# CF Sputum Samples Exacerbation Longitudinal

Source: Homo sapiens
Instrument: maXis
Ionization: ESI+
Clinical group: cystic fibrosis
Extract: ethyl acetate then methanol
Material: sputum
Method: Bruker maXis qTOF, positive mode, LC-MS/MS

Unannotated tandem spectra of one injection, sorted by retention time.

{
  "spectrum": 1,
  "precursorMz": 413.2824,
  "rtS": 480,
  "mz": [124.997, 151.145, 157.017, 163.013, 210.021, 219.204, 222.095, 267.063, 281.225, 313.210, 321.213, 322.219, 323.247, 331.218, 339.227, 340.228, 343.197, 357.236, 371.779, 372.267, 380.401, 388.902],
  "height": [38.4, 24.2, 23.5, 22.5, 22.1, 22.8, 22.1, 22.5, 28.4, 47.1, 100.0, 31.8, 24.6, 24.2, 95.5, 33.2, 36.3, 42.9, 36.3, 25.3, 22.5, 28.4]
}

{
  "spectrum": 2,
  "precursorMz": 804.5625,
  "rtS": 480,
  "mz": [121.101, 146.982, 184.078, 223.069, 332.952, 361.271, 367.150, 404.155, 481.008, 504.373, 603.549, 616.257, 621.477, 622.502, 735.554, 745.489, 749.519, 766.565, 782.572, 794.588, 800.565, 804.552],
  "height": [37.4, 47.2, 74.2, 36.2, 34.4, 33.1, 33.1, 34.4, 31.3, 38.0, 38.6, 38.0, 81.0, 45.4, 31.3, 47.9, 47.2, 33.1, 39.3, 31.3, 32.5, 100.0]
}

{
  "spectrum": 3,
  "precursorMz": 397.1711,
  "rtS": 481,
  "mz": [105.068, 147.117, 148.124, 156.141, 161.135, 163.017, 189.168, 190.165, 251.099, 295.196, 313.209, 331.220, 338.131, 339.220, 356.136, 356.201, 357.241, 365.148, 374.158, 376.236, 378.281, 385.663],
  "height": [37.1, 100.0, 83.0, 36.5, 72.9, 57.9, 44.0, 55.3, 39.0, 69.2, 76.1, 98.1, 45.9, 45.3, 70.5, 37.1, 37.1, 96.9, 39.0, 43.4, 43.4, 42.8]
}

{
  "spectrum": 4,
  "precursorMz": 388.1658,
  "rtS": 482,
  "mz": [91.055, 117.070, 118.078, 133.105, 146.983, 147.116, 148.121, 158.974, 161.135, 190.176, 192.072, 264.057, 268.151, 303.184, 314.198, 316.195, 325.204, 331.217, 345.181, 356.146, 365.147, 377.155],
  "height": [28.8, 30.6, 30.6, 32.9, 32.9, 100.0, 87.6, 32.3, 48.8, 34.7, 31.8, 31.2, 30.0, 34.7, 28.8, 44.1, 31.8, 52.9, 31.2, 72.9, 34.7, 31.8]
}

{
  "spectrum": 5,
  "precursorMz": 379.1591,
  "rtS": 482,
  "mz": [118.078, 147.119, 148.122, 189.168, 220.189, 251.967, 262.929, 267.096, 280.075, 292.088, 292.867, 296.211, 299.874, 303.122, 313.212, 314.887, 338.920, 339.301, 342.896, 343.194, 347.254, 365.140],
  "height": [10.5, 100.0, 14.5, 9.9, 14.9, 11.4, 9.4, 13.0, 12.7, 10.1, 14.1, 9.9, 9.7, 9.7, 20.4, 10.3, 15.4, 12.1, 10.1, 11.9, 12.7, 11.4]
}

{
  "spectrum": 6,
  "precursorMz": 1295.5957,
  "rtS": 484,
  "mz": [379.292, 381.291, 528.182, 589.577, 659.302, 659.391, 660.296, 661.238, 677.270, 678.301, 760.592, 783.558, 794.582, 795.244, 807.571, 967.171, 1143.102, 1157.066, 1194.131, 1220.582, 1227.308, 1230.406],
  "height": [29.5, 43.8, 27.7, 32.2, 100.0, 25.9, 22.3, 21.4, 26.8, 29.5, 33.0, 40.2, 41.1, 30.3, 45.5, 27.7, 33.0, 39.3, 41.1, 39.3, 44.7, 46.4]
}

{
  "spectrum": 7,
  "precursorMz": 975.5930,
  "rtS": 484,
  "mz": [227.965, 337.134, 337.169, 338.109, 339.184, 339.290, 340.283, 341.164, 631.633, 650.620, 650.674, 659.291, 660.276, 661.330, 677.296, 767.585, 772.544, 774.304, 821.892, 835.280, 899.128, 904.962],
  "height": [12.1, 11.4, 17.9, 11.2, 13.0, 16.8, 10.8, 19.9, 9.9, 13.6, 11.0, 100.0, 11.4, 12.3, 19.4, 12.1, 10.8, 11.4, 11.9, 11.7, 10.2, 11.4]
}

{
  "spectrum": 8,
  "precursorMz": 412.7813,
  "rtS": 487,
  "mz": [146.983, 165.025, 223.971, 240.087, 253.103, 292.071, 295.200, 321.214, 322.218, 331.220, 339.225, 340.228, 341.243, 343.198, 344.200, 357.236, 357.291, 361.212, 362.221, 363.222, 372.174, 402.948],
  "height": [16.5, 16.2, 15.7, 16.7, 17.5, 16.0, 16.0, 59.4, 16.5, 28.7, 53.4, 28.2, 23.2, 100.0, 28.4, 36.7, 16.5, 33.9, 16.0, 16.7, 18.2, 17.7]
}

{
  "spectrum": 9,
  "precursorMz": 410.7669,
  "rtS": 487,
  "mz": [123.115, 163.018, 189.025, 275.028, 276.052, 295.174, 313.209, 320.901, 321.213, 321.379, 331.216, 335.853, 339.224, 340.220, 343.200, 344.199, 347.185, 357.235, 360.254, 361.208, 384.219, 401.778],
  "height": [17.9, 20.8, 16.7, 17.6, 17.6, 17.9, 17.3, 17.9, 54.0, 18.5, 23.8, 17.9, 71.8, 29.0, 100.0, 37.2, 17.0, 41.9, 16.7, 58.3, 17.3, 20.5]
}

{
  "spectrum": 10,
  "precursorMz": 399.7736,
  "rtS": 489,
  "mz": [177.127, 209.081, 262.926, 270.879, 293.153, 294.183, 311.186, 313.209, 314.216, 315.215, 321.213, 322.210, 331.222, 332.221, 336.915, 338.121, 339.224, 341.216, 357.241, 358.238, 376.966, 385.342],
  "height": [13.7, 14.4, 14.4, 12.7, 11.6, 14.6, 11.6, 27.1, 16.0, 15.1, 26.1, 16.0, 15.3, 11.6, 15.1, 15.5, 100.0, 12.3, 39.6, 18.1, 13.9, 17.6]
}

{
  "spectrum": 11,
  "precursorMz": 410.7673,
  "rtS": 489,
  "mz": [135.002, 140.966, 159.059, 163.022, 181.031, 199.192, 272.154, 313.213, 314.901, 319.197, 321.214, 323.225, 339.224, 340.231, 343.198, 344.200, 345.203, 357.236, 361.204, 362.214, 392.273, 401.284],
  "height": [18.7, 19.0, 21.7, 20.2, 20.8, 18.7, 22.0, 22.3, 23.2, 19.6, 66.7, 33.0, 66.4, 32.7, 100.0, 26.3, 18.7, 23.9, 51.4, 19.6, 23.2, 19.6]
}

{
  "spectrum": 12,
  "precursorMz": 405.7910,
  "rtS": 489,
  "mz": [105.113, 123.047, 125.006, 135.000, 184.079, 217.149, 267.255, 274.171, 295.190, 296.208, 313.207, 321.210, 322.222, 328.228, 331.222, 332.230, 339.222, 340.225, 341.246, 364.851, 365.916, 367.192],
  "height": [37.2, 46.3, 42.1, 42.1, 53.7, 32.3, 35.4, 34.2, 47.6, 36.6, 73.8, 100.0, 46.9, 33.5, 62.8, 34.8, 43.9, 32.3, 56.1, 33.5, 37.8, 33.5]
}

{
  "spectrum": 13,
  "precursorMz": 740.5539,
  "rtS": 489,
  "mz": [120.974, 124.997, 164.009, 183.070, 184.075, 185.084, 186.083, 279.286, 282.284, 335.127, 514.821, 551.486, 577.529, 599.513, 600.498, 603.544, 604.540, 668.298, 681.481, 683.497, 684.499, 740.552],
  "height": [17.7, 15.1, 34.0, 15.1, 100.0, 16.0, 16.9, 20.0, 16.0, 16.9, 15.4, 15.4, 21.1, 21.7, 17.1, 31.7, 28.6, 19.1, 24.0, 44.6, 17.7, 30.0]
}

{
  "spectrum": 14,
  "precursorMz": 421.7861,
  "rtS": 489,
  "mz": [147.113, 220.936, 272.887, 277.145, 281.078, 287.183, 290.159, 306.928, 308.906, 313.205, 321.220, 325.197, 332.232, 334.166, 335.124, 336.940, 339.224, 343.200, 349.234, 357.239, 361.369, 366.148],
  "height": [12.8, 26.3, 15.5, 17.7, 12.8, 12.6, 14.8, 12.8, 12.8, 33.1, 20.5, 14.3, 16.3, 13.9, 16.6, 14.8, 100.0, 15.0, 17.7, 21.6, 14.6, 13.2]
}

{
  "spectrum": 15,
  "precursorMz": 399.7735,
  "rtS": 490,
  "mz": [103.958, 109.099, 144.984, 160.120, 169.050, 258.034, 272.076, 295.199, 297.212, 311.207, 321.212, 322.223, 331.223, 334.723, 339.228, 339.913, 340.218, 341.258, 342.177, 357.234, 358.243, 379.901],
  "height": [16.8, 21.2, 16.8, 17.1, 20.2, 20.2, 17.5, 27.1, 23.3, 19.9, 47.6, 36.0, 52.7, 25.7, 100.0, 19.2, 20.9, 17.8, 21.2, 44.2, 19.5, 20.5]
}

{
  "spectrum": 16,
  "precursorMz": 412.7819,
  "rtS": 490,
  "mz": [104.106, 109.103, 125.000, 135.076, 163.019, 216.982, 270.699, 278.179, 282.766, 283.144, 293.048, 304.162, 321.210, 322.218, 339.223, 340.239, 343.195, 343.275, 344.198, 357.236, 361.204, 374.131],
  "height": [21.6, 22.6, 21.0, 19.0, 21.0, 31.5, 20.7, 18.7, 20.3, 34.8, 21.6, 19.0, 46.2, 25.6, 99.4, 32.8, 100.0, 25.6, 19.0, 46.6, 43.6, 19.0]
}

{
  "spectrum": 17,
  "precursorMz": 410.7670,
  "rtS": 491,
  "mz": [163.015, 181.027, 184.077, 243.140, 250.179, 251.179, 271.718, 276.052, 280.218, 296.194, 321.211, 322.217, 323.244, 339.224, 340.235, 343.200, 345.200, 351.230, 357.238, 391.781, 392.778, 409.233],
  "height": [44.4, 22.0, 22.0, 22.8, 49.8, 40.2, 25.9, 27.4, 22.8, 22.0, 56.0, 23.2, 22.8, 90.7, 45.9, 100.0, 22.4, 29.3, 25.9, 30.5, 22.0, 25.9]
}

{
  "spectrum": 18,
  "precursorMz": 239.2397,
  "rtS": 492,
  "mz": [97.993, 104.018, 109.101, 110.986, 116.002, 121.098, 130.995, 133.101, 134.944, 136.821, 142.074, 168.053, 170.950, 206.986, 210.122, 227.130],
  "height": [54.1, 31.5, 53.2, 51.4, 50.4, 43.2, 38.7, 31.5, 100.0, 11.7, 41.4, 6.3, 51.4, 36.9, 34.2, 28.8]
}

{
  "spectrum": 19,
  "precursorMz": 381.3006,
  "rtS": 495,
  "mz": [110.975, 112.025, 112.993, 114.024, 124.999, 158.999, 174.949, 181.050, 185.073, 220.970, 227.130, 242.282, 251.140, 258.888, 264.024, 278.863, 295.193, 313.202, 314.897, 331.217, 333.217, 341.247],
  "height": [46.2, 52.9, 41.2, 51.3, 43.7, 48.7, 37.0, 52.1, 41.2, 62.2, 36.1, 52.1, 57.1, 39.5, 46.2, 48.7, 90.8, 100.0, 42.0, 68.1, 36.1, 37.0]
}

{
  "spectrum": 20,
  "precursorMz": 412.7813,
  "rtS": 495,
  "mz": [104.106, 163.019, 163.151, 240.039, 240.099, 241.974, 245.062, 265.264, 313.214, 318.656, 321.211, 325.215, 337.204, 339.222, 340.225, 343.196, 344.206, 357.228, 367.188, 371.236, 371.276, 373.242],
  "height": [28.6, 43.2, 29.1, 36.4, 29.6, 33.5, 32.0, 30.1, 45.1, 33.0, 89.8, 29.1, 33.0, 100.0, 29.1, 97.1, 49.0, 47.6, 28.1, 43.7, 28.6, 30.6]
}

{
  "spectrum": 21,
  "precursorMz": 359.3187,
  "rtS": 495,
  "mz": [93.064, 95.087, 98.109, 103.085, 109.106, 111.119, 112.993, 113.941, 121.107, 123.120, 149.007, 163.016, 186.033, 193.191, 236.915, 242.917, 285.284, 288.882, 296.345, 302.173, 313.204, 319.231],
  "height": [41.4, 48.3, 41.4, 51.7, 76.7, 61.2, 53.5, 61.2, 44.8, 100.0, 35.4, 53.5, 14.7, 30.2, 37.1, 45.7, 41.4, 27.6, 56.9, 41.4, 21.6, 44.0]
}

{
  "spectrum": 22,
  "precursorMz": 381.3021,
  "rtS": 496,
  "mz": [112.030, 130.999, 136.935, 137.059, 147.118, 194.091, 237.173, 285.180, 295.200, 301.910, 313.205, 323.221, 324.227, 331.214, 335.218, 341.242, 342.248, 343.249, 345.240, 359.245, 360.248, 378.289],
  "height": [100.0, 37.8, 35.1, 34.6, 30.9, 29.2, 32.4, 28.7, 29.2, 36.7, 28.7, 28.2, 44.1, 44.1, 29.8, 53.2, 30.9, 28.2, 31.9, 76.1, 52.6, 41.5]
}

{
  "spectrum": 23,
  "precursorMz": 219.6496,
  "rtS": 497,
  "mz": [95.083, 98.974, 109.103, 112.991, 113.141, 114.038, 117.025, 131.002, 134.993, 147.080, 149.014, 150.020, 152.961, 167.027, 176.968, 198.959, 200.918],
  "height": [9.3, 15.7, 11.6, 29.4, 13.3, 12.1, 16.4, 100.0, 5.7, 14.3, 8.8, 13.8, 12.8, 11.6, 11.4, 10.2, 6.9]
}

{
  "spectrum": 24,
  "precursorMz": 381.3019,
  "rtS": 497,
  "mz": [94.017, 98.980, 112.029, 112.999, 131.002, 135.000, 153.025, 156.977, 225.056, 247.132, 248.988, 291.136, 295.190, 313.208, 323.249, 324.225, 331.222, 341.235, 342.245, 343.213, 359.252, 363.248],
  "height": [32.3, 32.3, 82.0, 34.1, 38.3, 31.7, 31.7, 35.3, 32.9, 35.3, 38.3, 38.3, 56.9, 35.3, 35.3, 43.7, 32.9, 72.5, 59.3, 33.5, 100.0, 38.9]
}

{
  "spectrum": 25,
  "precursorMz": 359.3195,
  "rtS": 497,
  "mz": [95.088, 97.067, 101.024, 109.103, 111.117, 112.121, 122.110, 123.119, 125.131, 135.116, 138.018, 160.140, 167.017, 175.046, 179.970, 195.076, 228.106, 267.164, 324.243, 339.224, 341.244, 343.202],
  "height": [100.0, 41.4, 28.1, 59.2, 51.2, 43.7, 33.3, 77.6, 39.6, 35.6, 34.5, 27.0, 27.0, 34.5, 38.5, 31.0, 30.5, 37.4, 32.2, 36.8, 48.9, 28.1]
}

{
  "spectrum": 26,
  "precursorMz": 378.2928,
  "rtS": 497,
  "mz": [109.104, 112.028, 121.033, 123.117, 131.004, 149.011, 199.038, 223.052, 226.150, 232.006, 245.159, 246.168, 267.200, 267.269, 323.225, 323.245, 332.106, 340.225, 341.239, 341.306, 342.321, 359.249],
  "height": [11.8, 100.0, 12.0, 13.2, 13.2, 15.4, 12.6, 47.6, 14.4, 13.4, 80.8, 14.2, 12.2, 14.6, 15.0, 11.8, 12.2, 11.6, 24.6, 18.0, 12.0, 20.2]
}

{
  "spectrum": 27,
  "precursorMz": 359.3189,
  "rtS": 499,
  "mz": [109.101, 111.091, 130.999, 136.040, 137.136, 145.033, 149.130, 168.107, 194.901, 201.104, 257.191, 276.952, 285.281, 298.703, 313.208, 321.213, 323.230, 339.226, 340.119, 341.240, 344.227, 346.224],
  "height": [29.5, 30.1, 27.1, 33.7, 30.7, 40.4, 23.5, 34.3, 28.9, 24.1, 22.3, 24.1, 23.5, 19.9, 28.3, 71.1, 50.0, 100.0, 30.7, 25.3, 33.1, 30.1]
}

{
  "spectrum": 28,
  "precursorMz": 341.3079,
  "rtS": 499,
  "mz": [111.116, 123.122, 131.082, 135.008, 151.033, 170.012, 199.066, 209.079, 213.086, 229.189, 230.145, 240.109, 245.162, 266.153, 287.150, 293.900, 321.220, 322.218, 323.212, 324.204, 331.171, 339.220],
  "height": [21.2, 24.4, 18.4, 16.6, 16.3, 20.5, 13.1, 17.0, 14.5, 15.9, 13.8, 15.9, 19.1, 16.6, 11.7, 12.7, 100.0, 17.3, 15.2, 20.1, 21.9, 42.0]
}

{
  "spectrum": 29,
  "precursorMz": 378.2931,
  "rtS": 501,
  "mz": [111.118, 112.029, 123.115, 131.003, 131.050, 149.016, 205.040, 217.143, 223.050, 241.064, 245.160, 246.164, 254.161, 285.276, 323.230, 324.233, 341.240, 341.306, 342.245, 359.251, 360.254, 378.294],
  "height": [8.4, 46.5, 10.4, 19.9, 6.1, 18.1, 7.3, 7.3, 46.8, 8.1, 100.0, 10.8, 7.7, 7.5, 13.7, 14.0, 40.2, 23.0, 11.8, 33.2, 6.8, 12.4]
}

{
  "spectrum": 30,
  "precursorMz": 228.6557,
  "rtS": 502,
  "mz": [95.087, 98.976, 101.992, 110.099, 112.991, 115.089, 123.113, 131.001, 134.998, 148.820, 149.014, 149.046, 162.953, 167.025, 208.058],
  "height": [31.0, 22.6, 20.2, 30.3, 34.5, 28.0, 20.2, 100.0, 34.5, 12.5, 42.8, 8.3, 32.7, 16.7, 26.8]
}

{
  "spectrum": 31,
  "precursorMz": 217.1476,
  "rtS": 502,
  "mz": [50.043, 97.067, 98.977, 100.976, 100.989, 112.991, 114.914, 131.002, 134.944, 135.116, 136.077, 149.015, 153.003, 167.022, 174.978, 176.143],
  "height": [12.0, 16.3, 20.5, 21.9, 15.2, 100.0, 6.4, 99.7, 8.5, 14.5, 8.8, 57.2, 18.7, 48.4, 15.9, 12.7]
}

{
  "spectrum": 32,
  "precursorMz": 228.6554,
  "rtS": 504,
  "mz": [98.974, 109.101, 113.107, 116.949, 131.005, 133.000, 135.996, 149.014, 162.007, 167.025, 190.036],
  "height": [32.8, 30.8, 16.9, 13.9, 52.2, 13.9, 21.9, 100.0, 25.4, 25.4, 26.4]
}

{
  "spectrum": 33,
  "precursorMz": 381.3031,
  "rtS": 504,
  "mz": [95.091, 98.976, 109.105, 112.029, 131.002, 149.013, 167.019, 223.047, 224.060, 227.040, 227.088, 245.165, 323.228, 324.234, 326.228, 327.221, 341.235, 342.244, 343.258, 359.251, 361.260, 363.290],
  "height": [31.8, 28.6, 33.9, 64.1, 76.6, 76.6, 33.3, 80.7, 34.4, 33.3, 31.2, 28.6, 49.0, 43.8, 30.7, 32.8, 100.0, 45.8, 30.2, 89.6, 29.7, 30.2]
}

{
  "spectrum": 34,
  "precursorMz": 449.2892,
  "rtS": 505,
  "mz": [90.977, 137.019, 158.969, 164.943, 175.152, 184.073, 197.080, 200.963, 248.140, 263.129, 318.894, 329.251, 330.245, 341.250, 345.226, 347.236, 362.240, 369.232, 381.296, 382.325, 388.216, 447.270],
  "height": [48.7, 56.5, 46.9, 41.7, 44.3, 41.7, 42.6, 45.2, 60.0, 50.4, 49.6, 58.3, 100.0, 44.3, 51.3, 49.6, 45.2, 44.3, 99.1, 51.3, 53.9, 42.6]
}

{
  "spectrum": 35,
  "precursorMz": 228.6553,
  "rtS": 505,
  "mz": [97.989, 109.101, 112.992, 116.954, 128.118, 131.001, 149.014, 167.025, 186.112, 199.133],
  "height": [32.6, 38.4, 32.6, 38.4, 27.5, 100.0, 31.2, 34.8, 34.1, 60.9]
}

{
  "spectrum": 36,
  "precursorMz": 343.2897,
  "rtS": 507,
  "mz": [124.999, 135.085, 166.154, 170.994, 180.074, 184.075, 185.081, 197.072, 210.924, 228.055, 231.140, 264.031, 264.270, 265.268, 284.878, 296.879, 341.147, 341.173, 341.313],
  "height": [15.1, 12.2, 10.8, 13.7, 16.5, 100.0, 17.1, 17.1, 14.2, 6.3, 21.1, 8.0, 68.7, 10.3, 14.2, 11.1, 10.3, 8.3, 9.7]
}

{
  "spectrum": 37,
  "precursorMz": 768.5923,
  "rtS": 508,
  "mz": [161.096, 164.009, 184.022, 184.075, 185.076, 226.954, 407.238, 543.500, 586.528, 625.528, 626.596, 642.912, 666.485, 667.489, 707.506, 708.515, 709.522, 724.506, 725.560, 749.537, 766.580, 768.595],
  "height": [3.8, 5.8, 3.9, 100.0, 5.8, 4.8, 3.3, 3.0, 3.2, 6.5, 3.3, 3.2, 3.9, 7.0, 4.5, 5.1, 12.3, 3.2, 7.6, 10.4, 4.4, 9.8]
}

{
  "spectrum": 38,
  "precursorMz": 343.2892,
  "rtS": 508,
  "mz": [124.997, 149.131, 184.075, 185.079, 223.968, 254.904, 258.943, 262.065, 264.269, 264.717, 265.274, 266.283, 269.145, 273.140, 286.351, 287.076, 299.075, 312.891, 340.383, 341.309],
  "height": [10.2, 5.8, 100.0, 14.7, 7.6, 4.1, 8.0, 5.4, 68.2, 2.0, 12.3, 8.6, 7.1, 9.7, 2.6, 4.8, 8.8, 8.0, 9.9, 6.1]
}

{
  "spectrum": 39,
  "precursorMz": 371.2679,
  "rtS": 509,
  "mz": [162.946, 163.021, 166.062, 180.951, 184.071, 198.969, 231.116, 243.796, 248.150, 257.175, 266.153, 267.154, 272.056, 285.170, 311.330, 322.887, 351.223, 354.277, 362.265, 362.757, 362.831, 371.265],
  "height": [21.0, 21.0, 26.6, 22.3, 41.2, 25.3, 27.5, 19.7, 27.5, 29.6, 30.5, 30.9, 26.2, 21.0, 23.2, 24.0, 25.3, 24.5, 100.0, 54.9, 22.7, 63.5]
}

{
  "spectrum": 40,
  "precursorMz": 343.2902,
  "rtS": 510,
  "mz": [92.979, 97.104, 104.106, 110.095, 125.002, 140.961, 184.075, 185.076, 186.079, 197.080, 208.207, 246.922, 256.268, 256.719, 256.900, 264.271, 265.279, 273.170, 286.304, 301.223, 305.232, 341.254],
  "height": [17.9, 12.5, 20.5, 19.7, 15.6, 15.3, 87.3, 13.8, 10.4, 14.6, 12.7, 10.4, 24.2, 8.8, 17.4, 100.0, 12.5, 10.1, 12.5, 12.5, 12.2, 9.1]
}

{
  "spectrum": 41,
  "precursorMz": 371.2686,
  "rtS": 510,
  "mz": [121.107, 123.075, 180.957, 198.978, 239.159, 240.149, 247.216, 248.148, 248.225, 254.301, 257.130, 257.156, 258.063, 261.158, 264.272, 307.860, 362.261, 362.357, 362.756, 363.265, 364.258, 371.271],
  "height": [23.2, 21.2, 80.9, 39.4, 70.1, 27.0, 25.7, 24.9, 29.1, 22.0, 26.6, 73.9, 29.1, 25.3, 100.0, 25.3, 72.6, 31.5, 67.2, 38.2, 29.1, 78.4]
}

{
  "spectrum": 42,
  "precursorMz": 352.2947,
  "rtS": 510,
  "mz": [98.986, 104.112, 121.101, 124.999, 166.063, 177.164, 184.076, 185.079, 224.161, 245.009, 264.271, 265.275, 265.325, 266.276, 290.916, 330.390],
  "height": [2.2, 2.2, 3.0, 7.2, 2.3, 2.2, 100.0, 8.7, 2.3, 2.1, 49.3, 11.1, 2.2, 3.4, 2.1, 2.1]
}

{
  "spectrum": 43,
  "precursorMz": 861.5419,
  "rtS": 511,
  "mz": [104.106, 184.076, 285.019, 337.266, 520.526, 524.922, 545.311, 597.801, 603.542, 604.548, 604.858, 658.814, 666.490, 701.705, 722.550, 725.561, 726.575, 733.483, 776.510, 792.590, 797.637, 858.615],
  "height": [14.8, 35.1, 12.7, 13.8, 13.0, 16.4, 16.1, 14.8, 16.1, 17.7, 15.3, 14.0, 39.2, 14.8, 13.2, 100.0, 56.3, 21.8, 13.8, 27.5, 13.2, 16.9]
}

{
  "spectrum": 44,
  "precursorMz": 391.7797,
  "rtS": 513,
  "mz": [167.051, 180.959, 243.739, 252.152, 257.137, 264.269, 265.273, 353.352, 362.225, 362.263, 362.419, 362.771, 363.195, 363.266, 369.201, 371.268, 371.766, 380.272, 380.774, 381.291, 389.311, 389.751],
  "height": [11.4, 16.6, 12.5, 17.2, 11.5, 21.4, 22.7, 12.0, 11.2, 100.0, 11.7, 55.5, 11.9, 19.6, 12.4, 92.6, 37.1, 20.1, 37.8, 15.2, 12.5, 11.7]
}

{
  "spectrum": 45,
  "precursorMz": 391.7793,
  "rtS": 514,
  "mz": [162.946, 180.957, 239.143, 240.031, 248.152, 258.042, 264.269, 266.166, 295.191, 313.201, 362.262, 362.431, 362.764, 363.264, 365.862, 371.268, 371.771, 372.277, 372.419, 372.770, 380.274, 380.783],
  "height": [17.5, 11.9, 21.8, 18.4, 16.4, 9.9, 24.9, 12.0, 10.8, 13.2, 100.0, 9.9, 39.8, 13.3, 10.0, 59.6, 29.9, 21.8, 10.8, 12.9, 18.6, 14.0]
}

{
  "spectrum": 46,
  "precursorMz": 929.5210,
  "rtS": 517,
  "mz": [290.040, 376.251, 406.949, 538.745, 666.496, 667.492, 671.848, 705.876, 725.565, 726.559, 735.851, 768.594, 771.709, 776.604, 792.558, 793.543, 796.260, 797.328, 802.546, 858.633, 881.492, 927.734],
  "height": [13.9, 14.6, 21.1, 16.8, 23.2, 14.3, 19.3, 17.1, 100.0, 37.5, 15.7, 26.4, 18.9, 18.6, 16.1, 15.4, 21.8, 18.9, 16.1, 14.3, 17.1, 15.7]
}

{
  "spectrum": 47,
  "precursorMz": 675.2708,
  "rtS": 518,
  "mz": [179.032, 184.073, 236.245, 237.234, 264.273, 266.966, 293.034, 324.896, 364.258, 382.862, 392.857, 407.147, 407.841, 410.155, 422.855, 492.861, 497.889, 524.808, 542.801, 642.443, 642.932, 675.270],
  "height": [15.1, 32.6, 10.4, 11.9, 10.9, 13.6, 13.1, 11.1, 11.1, 12.6, 13.3, 31.3, 13.8, 14.6, 10.4, 12.1, 14.1, 12.1, 14.1, 11.1, 14.1, 100.0]
}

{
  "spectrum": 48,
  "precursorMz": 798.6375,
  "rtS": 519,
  "mz": [124.027, 125.001, 142.031, 147.121, 150.127, 164.014, 184.075, 185.079, 393.212, 398.879, 543.512, 618.814, 644.442, 667.486, 719.840, 725.564, 726.565, 736.522, 739.472, 757.520, 796.634, 798.636],
  "height": [4.5, 4.1, 4.0, 4.5, 4.5, 4.0, 100.0, 22.6, 4.0, 4.5, 4.8, 4.0, 4.5, 7.2, 4.0, 8.4, 7.2, 7.3, 4.0, 6.0, 10.7, 4.3]
}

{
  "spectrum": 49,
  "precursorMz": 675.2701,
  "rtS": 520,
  "mz": [166.093, 184.073, 200.952, 226.950, 236.233, 264.924, 376.858, 389.315, 404.932, 407.148, 408.166, 427.950, 429.866, 447.860, 457.071, 542.506, 561.015, 642.431, 642.922, 644.073, 672.524, 675.266],
  "height": [23.9, 18.0, 21.2, 19.8, 28.8, 23.0, 24.8, 29.7, 17.6, 27.0, 23.0, 20.7, 17.6, 25.7, 25.2, 24.3, 21.2, 30.2, 52.7, 32.0, 18.9, 100.0]
}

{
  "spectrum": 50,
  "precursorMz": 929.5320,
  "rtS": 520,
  "mz": [104.113, 146.988, 495.418, 504.349, 510.346, 618.859, 632.424, 666.457, 677.166, 683.494, 694.826, 724.182, 725.558, 726.567, 727.560, 727.570, 727.588, 745.535, 785.732, 792.491, 793.597, 868.546],
  "height": [21.3, 21.7, 22.0, 25.3, 22.7, 16.6, 26.3, 17.3, 24.2, 17.0, 19.5, 20.9, 100.0, 52.0, 22.4, 20.6, 18.1, 17.3, 20.9, 17.0, 26.0, 17.0]
}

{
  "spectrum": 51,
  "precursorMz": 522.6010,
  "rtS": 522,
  "mz": [158.966, 184.080, 227.025, 244.026, 248.144, 249.915, 263.136, 270.316, 272.913, 292.900, 320.224, 338.894, 340.817, 343.902, 344.874, 362.259, 401.184, 413.244, 428.876, 443.159, 479.748, 522.602],
  "height": [7.1, 7.8, 8.8, 6.5, 5.5, 7.8, 6.6, 6.9, 5.7, 7.2, 8.4, 9.1, 6.6, 6.0, 8.9, 9.2, 8.1, 10.4, 10.0, 7.2, 8.6, 100.0]
}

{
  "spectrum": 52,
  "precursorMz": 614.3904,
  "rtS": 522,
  "mz": [104.108, 126.054, 138.056, 139.068, 144.071, 167.960, 168.066, 169.071, 186.079, 187.085, 204.090, 205.094, 264.268, 270.980, 306.945, 366.146, 367.138, 406.949, 502.502, 520.514, 521.516, 528.763],
  "height": [12.0, 37.8, 61.4, 15.9, 16.2, 12.0, 100.0, 20.1, 34.5, 19.4, 83.8, 22.1, 51.5, 17.7, 12.0, 26.6, 20.7, 20.3, 33.2, 52.8, 56.1, 12.2]
}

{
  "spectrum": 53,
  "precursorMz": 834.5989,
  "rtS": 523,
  "mz": [184.076, 226.957, 236.233, 264.264, 314.079, 334.108, 380.766, 387.314, 474.464, 492.481, 542.494, 585.809, 707.548, 709.513, 768.610, 771.487, 796.625, 816.585, 817.580, 828.530, 830.578, 831.567],
  "height": [100.0, 19.6, 34.4, 23.7, 19.2, 22.0, 20.6, 23.0, 34.7, 52.6, 22.3, 24.4, 19.9, 19.6, 19.9, 23.4, 22.0, 27.1, 23.0, 22.3, 20.3, 23.7]
}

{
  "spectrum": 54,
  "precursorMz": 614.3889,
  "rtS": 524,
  "mz": [126.055, 138.056, 139.060, 144.068, 168.068, 186.077, 187.079, 204.090, 205.094, 264.269, 271.003, 282.280, 366.142, 366.205, 428.843, 497.334, 502.509, 504.519, 520.515, 520.594, 521.519, 544.201],
  "height": [19.9, 100.0, 13.6, 12.5, 78.9, 56.2, 8.3, 65.9, 31.4, 54.4, 9.5, 19.1, 77.9, 10.5, 9.0, 8.8, 25.5, 13.8, 70.3, 8.5, 37.6, 8.8]
}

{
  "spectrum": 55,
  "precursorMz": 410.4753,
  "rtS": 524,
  "mz": [155.031, 171.004, 181.032, 197.083, 222.178, 239.144, 240.043, 244.007, 252.144, 264.272, 284.874, 296.180, 318.187, 321.214, 353.262, 355.116, 362.354, 362.767, 371.271, 371.721, 371.760, 410.475],
  "height": [16.3, 15.2, 15.4, 16.3, 15.4, 16.8, 20.3, 18.4, 16.5, 27.9, 14.4, 23.3, 21.1, 29.5, 14.9, 16.0, 19.5, 16.5, 14.9, 16.0, 16.5, 100.0]
}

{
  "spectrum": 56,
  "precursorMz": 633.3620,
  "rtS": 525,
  "mz": [158.964, 226.955, 311.119, 358.918, 362.926, 366.141, 377.151, 427.345, 430.922, 438.142, 481.275, 501.840, 520.537, 520.867, 542.318, 542.364, 542.786, 566.146, 598.392, 598.911, 631.338, 633.359],
  "height": [22.1, 39.0, 23.9, 19.7, 40.4, 17.8, 32.9, 17.8, 31.4, 27.7, 18.8, 21.6, 23.9, 18.3, 20.7, 28.6, 19.7, 18.8, 39.0, 27.7, 23.5, 100.0]
}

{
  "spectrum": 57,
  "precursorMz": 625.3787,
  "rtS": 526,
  "mz": [138.052, 177.114, 204.084, 216.929, 226.952, 227.956, 264.273, 265.276, 265.949, 294.945, 336.915, 366.137, 399.794, 418.879, 476.910, 521.517, 570.777, 582.817, 595.478, 611.322, 616.366, 623.036],
  "height": [42.5, 27.9, 38.5, 41.9, 30.7, 30.7, 100.0, 79.9, 36.3, 34.6, 32.4, 53.1, 31.8, 31.3, 36.3, 35.2, 31.8, 36.9, 29.1, 28.5, 56.4, 40.8]
}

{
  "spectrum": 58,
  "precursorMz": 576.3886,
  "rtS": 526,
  "mz": [226.952, 240.917, 249.167, 329.898, 357.152, 365.946, 373.166, 376.908, 378.908, 390.859, 394.879, 395.211, 398.760, 431.919, 432.842, 483.955, 500.285, 528.228, 528.855, 572.637, 574.372, 576.393],
  "height": [37.9, 42.5, 29.4, 27.4, 32.0, 40.5, 26.8, 32.7, 35.3, 29.4, 28.1, 32.7, 30.1, 36.6, 30.1, 40.5, 28.1, 31.4, 26.8, 29.4, 32.7, 100.0]
}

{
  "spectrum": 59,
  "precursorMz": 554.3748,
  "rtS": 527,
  "mz": [212.082, 226.953, 283.268, 288.930, 317.229, 323.230, 333.185, 348.929, 396.272, 398.907, 415.898, 465.350, 479.277, 480.053, 485.348, 510.018, 512.223, 534.771, 551.351, 552.244, 552.361, 554.373],
  "height": [30.7, 20.2, 16.2, 21.5, 21.9, 19.3, 18.4, 17.5, 24.6, 28.5, 19.7, 16.2, 21.1, 9.6, 12.3, 15.8, 15.4, 22.4, 19.3, 19.3, 15.8, 100.0]
}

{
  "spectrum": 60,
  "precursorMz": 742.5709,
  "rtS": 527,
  "mz": [164.015, 184.075, 185.078, 235.096, 239.298, 243.237, 336.927, 399.209, 402.828, 410.248, 421.085, 599.477, 603.537, 604.544, 605.558, 667.478, 683.500, 697.468, 705.590, 726.559, 740.552, 742.571],
  "height": [5.3, 100.0, 11.6, 4.8, 4.3, 4.8, 8.2, 5.3, 5.0, 5.4, 4.4, 4.7, 10.8, 9.1, 4.9, 4.5, 7.2, 7.8, 4.7, 5.8, 5.2, 6.6]
}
